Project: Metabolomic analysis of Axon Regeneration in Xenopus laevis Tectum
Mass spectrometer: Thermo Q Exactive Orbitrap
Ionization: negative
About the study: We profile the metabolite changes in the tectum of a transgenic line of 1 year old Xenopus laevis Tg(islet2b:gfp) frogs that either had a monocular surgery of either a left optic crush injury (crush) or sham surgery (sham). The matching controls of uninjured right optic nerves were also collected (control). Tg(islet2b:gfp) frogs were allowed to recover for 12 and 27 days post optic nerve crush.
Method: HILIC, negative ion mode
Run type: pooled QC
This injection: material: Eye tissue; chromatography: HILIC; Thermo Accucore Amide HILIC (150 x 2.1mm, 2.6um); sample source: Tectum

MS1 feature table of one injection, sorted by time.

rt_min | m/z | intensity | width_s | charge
4.56 | 120.9267 | 1.4e3 | 22 | -
4.56 | 160.8513 | 1.3e3 | 16 | -
4.56 | 182.8994 | 1.3e3 | 30 | -
4.56 | 162.7828 | 1.1e3 | 42 | -
4.60 | 199.7996 | 2.3e4 | 14 | -
4.60 | 92.9268 | 1.7e4 | 32 | -
4.60 | 157.8716 | 5.1e3 | 18 | -
4.60 | 197.7778 | 4.8e3 | 8 | -
4.60 | 231.8181 | 2.0e3 | 26 | -
4.60 | 260.8161 | 1.8e3 | 24 | -
4.60 | 87.7156 | 1.5e3 | 34 | -
4.60 | 383.1670 | 1.3e3 | 29 | -
4.60 | 169.8329 | 1.1e3 | 24 | -
4.63 | 91.8756 | 1.6e3 | 47 | -
4.63 | 87.7158 | 1.5e3 | 39 | -
4.63 | 179.8622 | 9.8e2 | 32 | -
4.66 | 94.9239 | 1.1e4 | 16 | -
4.66 | 495.7297 | 1.1e4 | 31 | -
4.66 | 91.0042 | 5.0e3 | 37 | -
4.66 | 195.8242 | 2.8e3 | 38 | -
4.66 | 195.7990 | 2.8e3 | 22 | -
4.66 | 194.9147 | 2.2e3 | 34 | -
4.66 | 505.7148 | 1.9e3 | 39 | -
4.66 | 493.7338 | 1.8e3 | 16 | -
4.66 | 132.8698 | 1.7e3 | 12 | -
4.66 | 195.7895 | 1.5e3 | 23 | -
4.66 | 197.7720 | 9.9e2 | 13 | -
4.69 | 497.7266 | 2.3e4 | 31 | 1
4.69 | 501.7206 | 1.5e4 | 29 | -
4.69 | 179.8413 | 1.4e4 | 10 | -
4.69 | 503.7177 | 7.1e3 | 23 | -
4.69 | 197.7806 | 4.7e3 | 14 | -
4.69 | 224.8034 | 1.3e3 | 21 | -
4.69 | 177.8459 | 1.0e3 | 26 | -
4.69 | 160.8203 | 9.7e2 | 21 | -
4.69 | 160.8616 | 8.5e2 | 11 | -
4.73 | 195.8404 | 2.5e3 | 15 | -
4.73 | 197.8375 | 2.5e3 | 26 | -
4.73 | 199.8351 | 1.6e3 | 30 | -
4.73 | 167.8360 | 1.3e3 | 26 | -
4.73 | 175.8488 | 1.1e3 | 19 | -
4.76 | 148.9514 | 2.1e3 | 9 | -
4.79 | 91.8760 | 8.8e2 | 15 | -
4.85 | 84.9499 | 9.6e3 | 13 | -
4.88 | 439.6845 | 2.2e4 | 13 | -
4.88 | 248.9605 | 1.7e4 | 8 | -
4.88 | 443.6786 | 1.7e4 | 8 | -
4.88 | 102.9556 | 1.5e4 | 18 | -
4.88 | 469.7129 | 1.3e4 | 8 | -
4.88 | 413.6502 | 1.2e4 | 13 | -
4.88 | 411.6533 | 1.2e4 | 11 | -
4.88 | 437.6876 | 1.2e4 | 8 | -
4.88 | 189.9310 | 1.1e4 | 8 | -
4.88 | 179.8413 | 1.0e4 | 11 | -
4.88 | 467.7158 | 9.8e3 | 15 | -
4.88 | 189.8575 | 9.2e3 | 15 | -
4.88 | 126.8800 | 8.9e3 | 8 | -
4.88 | 415.6473 | 8.8e3 | 11 | -
4.88 | 471.7098 | 7.9e3 | 11 | -
4.88 | 170.9435 | 7.5e3 | 18 | -
4.88 | 316.9482 | 7.4e3 | 8 | -
4.88 | 104.9527 | 7.1e3 | 13 | -
4.88 | 105.0182 | 6.7e3 | 15 | -
4.88 | 445.6757 | 6.5e3 | 8 | -
4.88 | 265.8511 | 5.8e3 | 8 | -
4.88 | 162.8418 | 5.7e3 | 15 | -
4.88 | 136.9088 | 5.6e3 | 8 | -
4.88 | 409.6564 | 5.4e3 | 8 | -
4.88 | 164.9265 | 4.8e3 | 15 | -
4.88 | 164.8385 | 4.7e3 | 17 | -
4.88 | 150.8858 | 4.6e3 | 18 | -
4.88 | 231.9315 | 4.3e3 | 17 | -
4.88 | 417.6444 | 4.0e3 | 11 | -
4.88 | 238.9316 | 4.0e3 | 17 | -
4.88 | 465.7188 | 3.8e3 | 21 | -
4.88 | 416.6087 | 3.8e3 | 10 | -
4.88 | 418.6058 | 3.6e3 | 13 | -
4.88 | 248.8871 | 3.5e3 | 26 | -
4.88 | 162.8417 | 3.5e3 | 18 | -
4.88 | 454.6769 | 3.1e3 | 21 | -
4.88 | 220.7974 | 3.1e3 | 17 | -
4.88 | 473.7069 | 3.0e3 | 19 | -
4.88 | 188.9327 | 2.9e3 | 8 | -
4.88 | 238.8582 | 2.8e3 | 23 | -
4.88 | 129.9748 | 2.8e3 | 42 | -
4.88 | 218.8004 | 2.7e3 | 15 | -
4.88 | 228.9028 | 2.1e3 | 22 | -
4.88 | 452.6796 | 2.1e3 | 17 | -
4.88 | 306.9196 | 2.1e3 | 11 | -
4.88 | 420.6028 | 2.1e3 | 17 | -
4.88 | 242.9435 | 1.9e3 | 36 | -
4.88 | 247.8902 | 1.8e3 | 16 | -
4.88 | 240.8553 | 1.7e3 | 30 | -
4.88 | 222.7945 | 1.6e3 | 13 | -
4.88 | 447.6727 | 1.6e3 | 15 | -
4.88 | 220.8573 | 1.5e3 | 40 | -
4.88 | 185.8650 | 1.5e3 | 22 | -
4.88 | 237.8613 | 1.5e3 | 16 | -
4.88 | 154.8800 | 1.4e3 | 13 | -
4.88 | 400.9096 | 1.4e3 | 18 | -
4.88 | 456.6740 | 1.3e3 | 19 | -
4.88 | 191.8545 | 1.3e3 | 16 | -
4.88 | 279.8667 | 1.2e3 | 20 | -
4.88 | 125.8830 | 1.0e3 | 16 | -
4.88 | 156.8948 | 9.8e2 | 15 | -
4.88 | 220.8584 | 9.5e2 | 13 | -
4.88 | 91.0255 | 9.2e2 | 11 | -
4.88 | 194.9237 | 9.1e2 | 16 | -
4.88 | 450.6832 | 8.9e2 | 15 | -
4.92 | 789.4181 | 1.3e3 | 44 | -
4.92 | 229.8294 | 9.0e2 | 11 | -
4.95 | 162.8169 | 4.8e2 | 14 | -
4.98 | 96.9209 | 1.6e3 | 15 | -
5.01 | 166.8324 | 2.3e4 | 16 | -
5.01 | 152.8828 | 4.6e3 | 18 | -
5.01 | 121.9430 | 8.7e2 | 16 | -
5.01 | 430.5856 | 8.3e2 | 11 | -
5.01 | 210.8343 | 6.9e2 | 15 | -
5.04 | 118.9297 | 1.3e4 | 7 | -
5.04 | 244.0957 | 3.0e3 | 18 | -
5.04 | 80.9730 | 2.5e3 | 17 | -
5.04 | 434.5796 | 2.1e3 | 7 | -
5.04 | 432.5826 | 2.0e3 | 15 | -
5.04 | 160.8472 | 6.0e2 | 12 | -
5.06 | 108.9008 | 1.7e4 | 5 | -
5.06 | 110.8979 | 1.1e4 | 8 | -
5.06 | 180.8994 | 9.6e3 | 12 | -
5.06 | 384.9358 | 2.7e3 | 10 | -
5.06 | 166.8598 | 2.3e3 | 12 | -
5.06 | 170.8539 | 6.0e2 | 6 | -
5.10 | 180.9724 | 1.3e4 | 7 | 1
5.10 | 189.9310 | 7.2e3 | 8 | -
5.10 | 186.9175 | 3.8e3 | 6 | -
5.10 | 137.0082 | 3.6e3 | 26 | -
5.10 | 112.8949 | 2.5e3 | 10 | -
5.10 | 127.0002 | 2.1e3 | 30 | -
5.10 | 168.8568 | 2.0e3 | 10 | -
5.10 | 178.8858 | 1.4e3 | 11 | -
5.10 | 135.9199 | 1.1e3 | 12 | -
5.10 | 244.8768 | 9.7e2 | 16 | -
5.10 | 196.9119 | 9.5e2 | 8 | -
5.10 | 236.7716 | 9.3e2 | 13 | -
5.10 | 151.0253 | 8.5e2 | 15 | -
5.10 | 156.8859 | 8.5e2 | 8 | -
5.10 | 130.8741 | 8.4e2 | 12 | -
5.12 | 108.9008 | 2.1e4 | 8 | -
5.12 | 120.9267 | 1.2e4 | 12 | -
5.12 | 136.8610 | 7.3e3 | 8 | -
5.12 | 130.9567 | 6.0e3 | 7 | -
5.12 | 264.8613 | 3.1e3 | 8 | -
5.12 | 204.9437 | 3.1e3 | 19 | -
5.12 | 184.8309 | 2.7e3 | 8 | -
5.12 | 176.8887 | 2.4e3 | 8 | -
5.12 | 120.9278 | 2.3e3 | 22 | -
5.12 | 260.8510 | 2.2e3 | 7 | -
5.12 | 129.9618 | 2.0e3 | 12 | -
5.12 | 262.8481 | 1.4e3 | 10 | -
5.12 | 250.8220 | 1.4e3 | 12 | -
5.12 | 258.7644 | 1.3e3 | 14 | -
5.12 | 268.7933 | 1.3e3 | 17 | -
5.12 | 170.8717 | 1.2e3 | 17 | -
5.12 | 256.7671 | 1.1e3 | 10 | -
5.12 | 252.8191 | 1.1e3 | 24 | -
5.12 | 330.7624 | 9.5e2 | 6 | -
5.12 | 254.8324 | 8.9e2 | 26 | -
5.12 | 112.8960 | 8.8e2 | 13 | -
5.12 | 145.9488 | 8.8e2 | 20 | -
5.12 | 322.8933 | 8.0e2 | 16 | -
5.12 | 246.8739 | 7.9e2 | 18 | -
5.12 | 336.7809 | 7.9e2 | 20 | -
5.12 | 206.9442 | 6.1e2 | 13 | -
5.15 | 192.8628 | 3.2e3 | 10 | -
5.15 | 276.8249 | 2.3e3 | 21 | -
5.15 | 194.8598 | 2.1e3 | 21 | -
5.15 | 182.8339 | 1.8e3 | 18 | -
5.18 | 221.8003 | 2.3e3 | 13 | -
5.20 | 105.0181 | 3.8e3 | 11 | -
5.20 | 130.9628 | 1.5e3 | 8 | -
5.20 | 370.8152 | 1.2e3 | 13 | -
5.20 | 122.9248 | 9.7e2 | 22 | -
5.20 | 186.8280 | 6.0e2 | 16 | -
5.20 | 174.0940 | 5.2e2 | 13 | -
5.26 | 789.4348 | 1.0e3 | 8 | -
5.26 | 360.7865 | 7.8e2 | 14 | -
5.28 | 422.7554 | 5.2e2 | 20 | -
5.31 | 102.9556 | 7.4e3 | 6 | -
5.31 | 91.0020 | 6.0e3 | 9 | -
5.31 | 274.8901 | 3.4e3 | 11 | -
5.31 | 270.8799 | 3.4e3 | 26 | -
5.31 | 204.8888 | 2.8e3 | 6 | -
5.31 | 188.9146 | 1.8e3 | 24 | -
5.31 | 288.8512 | 1.8e3 | 17 | -
5.31 | 348.8227 | 1.4e3 | 20 | -
5.31 | 344.8124 | 1.1e3 | 19 | -
5.31 | 87.7096 | 8.0e2 | 32 | -
5.31 | 362.7838 | 7.8e2 | 17 | -
5.31 | 380.8440 | 7.0e2 | 11 | -
5.33 | 108.9008 | 1.3e4 | 8 | -
5.33 | 196.9465 | 1.1e4 | 16 | -
5.33 | 212.9206 | 1.1e4 | 19 | -
